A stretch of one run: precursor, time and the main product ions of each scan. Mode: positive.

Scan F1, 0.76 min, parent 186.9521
mass = [114.970,128.947,143.960,145.927,145.949,163.938,163.960,181.953,181.975,186.953]
intensity = [67,20,19,49,37,100,26,23,24,27]

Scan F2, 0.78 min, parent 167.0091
mass = [82.035,120.078,121.080,122.106,125.980,126.972,136.042,167.008]
intensity = [14,100,14,13,10,7,12,10]

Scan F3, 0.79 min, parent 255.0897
mass = [133.084,187.982,211.919,233.005,239.140,255.093]
intensity = [10,9,9,3,7,100]

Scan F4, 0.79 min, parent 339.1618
mass = [99.043,117.075,157.103,158.088,175.118,175.154,176.115,283.897,295.185,339.165]
intensity = [5,6,5,6,100,6,5,5,4,41]

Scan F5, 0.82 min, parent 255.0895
mass = [96.046,133.081,168.118,209.102,236.939,239.151,255.093]
intensity = [2,8,10,5,6,18,100]

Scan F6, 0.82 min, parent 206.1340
mass = [76.080,102.053,124.111,159.987,163.916,170.111,188.127,206.136]
intensity = [13,8,10,10,7,22,38,100]

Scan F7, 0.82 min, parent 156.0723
mass = [112.071,137.019,141.046,156.072]
intensity = [23,14,21,100]

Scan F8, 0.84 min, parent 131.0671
mass = [113.959,114.979,131.069]
intensity = [9,11,100]

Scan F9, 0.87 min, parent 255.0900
mass = [113.127,213.925,237.004,237.945,239.055,239.145,255.093]
intensity = [6,4,2,3,4,14,100]

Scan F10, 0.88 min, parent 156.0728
mass = [109.062,156.075]
intensity = [12,100]

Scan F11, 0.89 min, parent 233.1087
mass = [113.966,141.032,141.064,142.065,187.089,215.041,215.144]
intensity = [10,13,100,30,7,5,12]

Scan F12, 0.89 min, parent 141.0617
mass = [82.026,124.048,138.991,141.065]
intensity = [14,6,8,100]

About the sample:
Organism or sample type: Homo sapiens
MS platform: maXis
Preparation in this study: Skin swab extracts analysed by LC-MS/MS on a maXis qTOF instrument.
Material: skin swab extract
Title: skin swabs
Tags: skin swabs, lesions
